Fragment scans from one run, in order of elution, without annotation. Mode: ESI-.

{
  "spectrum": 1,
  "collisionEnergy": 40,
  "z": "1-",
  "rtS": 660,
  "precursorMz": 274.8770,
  "mz": [70.940, 72.930, 129.021, 130.017, 131.014, 142.926, 144.033, 145.029, 242.851, 260.862],
  "int": [15, 17, 23, 65, 24, 100, 20, 14, 36, 35]
}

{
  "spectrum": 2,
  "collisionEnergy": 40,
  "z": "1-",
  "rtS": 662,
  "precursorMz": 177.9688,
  "mz": [55.689, 59.014, 60.214, 64.385, 76.637, 84.930, 137.542, 146.148],
  "int": [4, 100, 4, 4, 5, 4, 4, 4]
}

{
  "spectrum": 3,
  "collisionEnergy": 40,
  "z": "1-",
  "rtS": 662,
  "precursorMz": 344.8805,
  "mz": [59.899, 72.929, 100.075, 142.925, 224.013, 302.297, 344.882],
  "int": [15, 13, 11, 100, 13, 22, 24]
}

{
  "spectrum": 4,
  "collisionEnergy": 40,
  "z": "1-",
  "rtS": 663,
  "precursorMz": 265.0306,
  "mz": [85.094, 129.913, 131.014, 133.009, 142.926, 149.148, 155.966, 221.024, 247.022, 265.032],
  "int": [7, 9, 14, 100, 30, 9, 9, 17, 12, 33]
}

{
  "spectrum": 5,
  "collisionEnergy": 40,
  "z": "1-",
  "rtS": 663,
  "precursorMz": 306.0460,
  "mz": [112.076, 131.014, 151.144, 174.025, 175.021, 228.948, 286.050, 288.036, 302.291, 306.047],
  "int": [16, 33, 18, 71, 68, 19, 18, 100, 20, 29]
}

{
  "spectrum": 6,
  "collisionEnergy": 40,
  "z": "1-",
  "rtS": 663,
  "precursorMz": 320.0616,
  "mz": [87.101, 114.952, 149.132, 298.951, 302.305],
  "int": [65, 64, 65, 62, 100]
}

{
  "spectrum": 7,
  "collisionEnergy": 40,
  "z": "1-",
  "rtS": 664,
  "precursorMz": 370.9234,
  "mz": [59.014, 121.030, 161.014, 193.963],
  "int": [100, 49, 25, 43]
}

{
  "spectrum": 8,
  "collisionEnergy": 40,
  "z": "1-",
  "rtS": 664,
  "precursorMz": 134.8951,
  "mz": [99.926, 134.895],
  "int": [6, 100]
}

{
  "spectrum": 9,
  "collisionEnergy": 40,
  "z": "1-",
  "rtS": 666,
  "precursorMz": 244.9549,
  "mz": [142.925, 143.926, 144.924, 244.956],
  "int": [100, 7, 3, 42]
}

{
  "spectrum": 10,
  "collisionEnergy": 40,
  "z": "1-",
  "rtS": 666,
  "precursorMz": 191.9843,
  "mz": [59.014, 63.080, 70.004, 75.890, 80.930, 86.102, 101.137, 107.926, 129.082, 162.033],
  "int": [100, 3, 3, 3, 4, 3, 4, 4, 3, 4]
}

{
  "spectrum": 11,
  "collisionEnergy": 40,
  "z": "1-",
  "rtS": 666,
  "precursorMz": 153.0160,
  "mz": [50.425, 96.787, 133.010, 138.711, 153.016],
  "int": [6, 7, 100, 6, 20]
}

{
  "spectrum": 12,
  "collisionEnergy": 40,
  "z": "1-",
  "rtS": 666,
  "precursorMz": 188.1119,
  "mz": [59.014, 99.926, 101.140, 115.921, 143.934, 158.193, 188.112],
  "int": [24, 26, 15, 24, 100, 15, 95]
}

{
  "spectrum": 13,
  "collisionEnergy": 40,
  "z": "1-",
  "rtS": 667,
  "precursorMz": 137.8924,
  "mz": [55.421, 137.892],
  "int": [11, 100]
}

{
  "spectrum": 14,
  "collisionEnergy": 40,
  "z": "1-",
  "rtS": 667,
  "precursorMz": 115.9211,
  "mz": [99.926, 100.926, 115.921],
  "int": [40, 1, 100]
}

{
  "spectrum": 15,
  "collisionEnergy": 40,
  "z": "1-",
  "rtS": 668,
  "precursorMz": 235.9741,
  "mz": [59.014, 191.985, 208.951, 235.974],
  "int": [100, 7, 3, 5]
}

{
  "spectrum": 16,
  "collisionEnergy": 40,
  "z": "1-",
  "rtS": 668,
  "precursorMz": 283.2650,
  "mz": [283.172, 283.191, 283.265, 283.339],
  "int": [1, 1, 100, 1]
}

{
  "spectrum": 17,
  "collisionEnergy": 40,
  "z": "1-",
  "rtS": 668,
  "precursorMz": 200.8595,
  "mz": [59.014, 99.926, 100.926, 200.860],
  "int": [3, 100, 4, 70]
}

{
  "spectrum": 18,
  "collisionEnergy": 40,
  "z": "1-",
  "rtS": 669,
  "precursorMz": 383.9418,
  "mz": [59.014, 59.020, 105.137, 107.114, 235.974, 302.284],
  "int": [100, 28, 25, 25, 52, 34]
}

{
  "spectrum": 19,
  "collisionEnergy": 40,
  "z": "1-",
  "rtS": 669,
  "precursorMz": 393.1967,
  "mz": [61.949, 80.965, 116.907, 263.771, 311.224, 316.266],
  "int": [41, 100, 51, 56, 76, 53]
}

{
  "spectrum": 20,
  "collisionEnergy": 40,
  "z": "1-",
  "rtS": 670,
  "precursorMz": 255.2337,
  "mz": [255.153, 255.234, 255.298],
  "int": [1, 100, 1]
}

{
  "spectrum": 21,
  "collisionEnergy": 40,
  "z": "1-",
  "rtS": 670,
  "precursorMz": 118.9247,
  "mz": [59.045, 59.901, 99.926, 101.924, 101.931, 118.925],
  "int": [1, 1, 2, 4, 1, 100]
}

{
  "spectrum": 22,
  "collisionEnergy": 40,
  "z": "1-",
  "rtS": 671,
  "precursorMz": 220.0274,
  "mz": [53.968, 88.006, 89.002, 117.929, 118.925, 119.925, 143.925, 166.821, 202.851, 220.027],
  "int": [3, 3, 7, 3, 3, 2, 9, 2, 4, 100]
}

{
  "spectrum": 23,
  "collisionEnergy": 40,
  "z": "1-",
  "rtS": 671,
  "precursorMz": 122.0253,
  "mz": [56.949, 66.035, 94.030, 122.025],
  "int": [15, 38, 100, 85]
}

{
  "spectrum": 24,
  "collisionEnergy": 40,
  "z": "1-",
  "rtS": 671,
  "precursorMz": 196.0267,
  "mz": [51.131, 59.886, 88.189, 90.218, 132.013, 177.017],
  "int": [46, 48, 60, 55, 100, 72]
}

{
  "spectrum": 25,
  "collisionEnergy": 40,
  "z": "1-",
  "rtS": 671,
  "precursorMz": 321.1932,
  "mz": [57.984, 76.970, 80.009, 142.925, 296.853, 298.130, 303.180, 315.886, 321.194],
  "int": [20, 51, 21, 29, 19, 20, 27, 20, 100]
}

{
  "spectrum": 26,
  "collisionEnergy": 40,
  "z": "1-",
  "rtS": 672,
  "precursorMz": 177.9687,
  "mz": [59.014, 75.095, 90.924, 107.899],
  "int": [100, 5, 6, 6]
}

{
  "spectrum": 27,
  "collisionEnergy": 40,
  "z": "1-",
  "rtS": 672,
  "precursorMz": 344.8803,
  "mz": [55.578, 69.446, 90.258, 95.139, 104.768, 142.926, 232.353],
  "int": [11, 11, 13, 11, 12, 100, 12]
}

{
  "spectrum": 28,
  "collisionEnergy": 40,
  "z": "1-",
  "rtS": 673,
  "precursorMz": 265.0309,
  "mz": [75.005, 131.014, 133.010, 142.925, 149.132, 182.873, 208.762, 221.024, 247.023, 265.033],
  "int": [9, 27, 100, 24, 10, 9, 9, 27, 10, 39]
}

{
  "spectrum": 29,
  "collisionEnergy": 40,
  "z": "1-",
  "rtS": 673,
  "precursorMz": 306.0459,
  "mz": [51.960, 130.017, 131.014, 174.025, 175.021, 215.189, 232.249, 288.036, 306.045],
  "int": [15, 16, 28, 97, 71, 16, 13, 100, 30]
}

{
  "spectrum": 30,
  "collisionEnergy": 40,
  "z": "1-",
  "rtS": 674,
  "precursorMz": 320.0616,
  "mz": [87.751, 100.291, 117.511, 121.532, 143.926, 181.903],
  "int": [91, 94, 88, 94, 100, 87]
}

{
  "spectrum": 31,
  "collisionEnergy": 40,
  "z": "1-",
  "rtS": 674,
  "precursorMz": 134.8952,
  "mz": [99.926, 117.919, 134.895],
  "int": [6, 1, 100]
}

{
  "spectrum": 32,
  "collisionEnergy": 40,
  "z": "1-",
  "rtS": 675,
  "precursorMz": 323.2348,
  "mz": [58.030, 142.925, 165.804, 170.119, 241.998, 274.222, 278.928, 305.223, 323.235],
  "int": [12, 33, 11, 16, 14, 13, 12, 24, 100]
}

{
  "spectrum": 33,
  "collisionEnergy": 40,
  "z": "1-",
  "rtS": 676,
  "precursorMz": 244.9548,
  "mz": [142.925, 143.926, 226.856, 244.955],
  "int": [100, 8, 3, 48]
}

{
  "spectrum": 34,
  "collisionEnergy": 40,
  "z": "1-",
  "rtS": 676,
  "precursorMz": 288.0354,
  "mz": [95.987, 139.868, 142.004, 288.036],
  "int": [19, 19, 21, 100]
}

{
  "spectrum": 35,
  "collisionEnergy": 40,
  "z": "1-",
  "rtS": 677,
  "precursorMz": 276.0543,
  "mz": [130.018, 131.014, 136.034, 142.926, 143.926, 144.034, 145.030, 232.046, 258.044, 261.861, 276.055],
  "int": [69, 100, 12, 13, 18, 17, 42, 19, 15, 14, 46]
}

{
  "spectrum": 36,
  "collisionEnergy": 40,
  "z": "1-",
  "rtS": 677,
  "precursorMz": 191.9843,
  "mz": [53.303, 53.700, 59.014, 61.787, 67.557, 107.926],
  "int": [5, 4, 100, 4, 4, 7]
}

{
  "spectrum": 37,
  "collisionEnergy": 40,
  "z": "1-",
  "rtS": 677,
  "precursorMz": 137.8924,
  "mz": [56.992, 82.922, 106.960, 137.892],
  "int": [11, 11, 10, 100]
}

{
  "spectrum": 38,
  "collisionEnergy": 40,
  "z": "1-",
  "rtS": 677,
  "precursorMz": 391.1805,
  "mz": [60.544, 80.965, 175.842, 391.180],
  "int": [32, 100, 29, 65]
}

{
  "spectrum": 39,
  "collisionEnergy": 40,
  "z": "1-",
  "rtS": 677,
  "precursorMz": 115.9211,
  "mz": [99.926, 100.926, 115.921],
  "int": [40, 1, 100]
}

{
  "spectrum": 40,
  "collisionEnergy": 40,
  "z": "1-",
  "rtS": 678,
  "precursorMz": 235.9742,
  "mz": [59.014, 191.985, 208.951, 235.974],
  "int": [100, 8, 3, 5]
}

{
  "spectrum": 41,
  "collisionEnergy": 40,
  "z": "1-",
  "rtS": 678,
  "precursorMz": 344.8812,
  "mz": [80.745, 142.925, 181.495, 344.882],
  "int": [13, 100, 12, 15]
}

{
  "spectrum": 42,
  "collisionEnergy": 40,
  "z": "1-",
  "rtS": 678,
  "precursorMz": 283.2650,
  "mz": [283.171, 283.265, 283.302, 283.337],
  "int": [1, 100, 1, 1]
}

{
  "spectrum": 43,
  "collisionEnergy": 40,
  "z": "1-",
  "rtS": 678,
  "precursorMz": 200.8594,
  "mz": [59.014, 99.926, 100.926, 200.860],
  "int": [3, 100, 4, 67]
}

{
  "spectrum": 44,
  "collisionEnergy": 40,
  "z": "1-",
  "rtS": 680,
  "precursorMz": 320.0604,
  "mz": [59.014, 59.996, 94.187, 114.179, 121.798, 143.108, 248.338],
  "int": [72, 39, 45, 50, 47, 100, 51]
}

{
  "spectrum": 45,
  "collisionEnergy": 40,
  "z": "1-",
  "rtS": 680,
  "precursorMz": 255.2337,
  "mz": [63.808, 255.234],
  "int": [1, 100]
}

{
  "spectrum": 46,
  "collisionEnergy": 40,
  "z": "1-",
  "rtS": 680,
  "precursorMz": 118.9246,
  "mz": [99.926, 101.924, 101.931, 118.925],
  "int": [2, 5, 1, 100]
}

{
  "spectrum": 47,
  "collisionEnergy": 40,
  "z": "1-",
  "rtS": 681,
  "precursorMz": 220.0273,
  "mz": [87.006, 88.006, 89.002, 117.929, 118.925, 142.925, 143.925, 154.180, 175.951, 177.886, 202.016, 202.853, 220.027],
  "int": [2, 5, 7, 4, 2, 2, 8, 2, 2, 2, 3, 3, 100]
}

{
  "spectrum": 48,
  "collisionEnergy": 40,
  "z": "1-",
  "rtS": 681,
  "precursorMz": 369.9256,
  "mz": [52.571, 59.014, 60.096, 64.452, 75.542, 75.600, 103.866, 123.996, 171.544, 274.563],
  "int": [36, 100, 31, 36, 33, 33, 29, 37, 32, 42]
}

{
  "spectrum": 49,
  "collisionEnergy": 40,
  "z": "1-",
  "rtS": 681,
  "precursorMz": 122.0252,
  "mz": [66.035, 71.954, 94.030, 122.025],
  "int": [35, 11, 100, 75]
}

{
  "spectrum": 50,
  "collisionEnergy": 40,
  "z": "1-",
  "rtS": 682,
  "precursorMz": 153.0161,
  "mz": [120.898, 133.010, 153.017],
  "int": [5, 100, 16]
}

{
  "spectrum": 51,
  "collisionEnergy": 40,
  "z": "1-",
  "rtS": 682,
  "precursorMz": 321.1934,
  "mz": [76.970, 94.981, 141.929, 142.925, 155.917, 226.242, 303.182, 321.192],
  "int": [47, 15, 18, 38, 20, 15, 47, 100]
}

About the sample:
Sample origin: Mus musculus
Acquired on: Thermo Q Exactive HF hybrid Orbitrap
Material: anterior cingulate cortex
Strain: FVB129 (wild-type control for FMR1)
Genotype: wild type
This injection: sample source: Anterior Cingulate Cortex; treatment: WT; chromatography: Reversed phase; Thermo Hypersil GOLD aQ (100 x 2.1mm,1.9um)
Dataset: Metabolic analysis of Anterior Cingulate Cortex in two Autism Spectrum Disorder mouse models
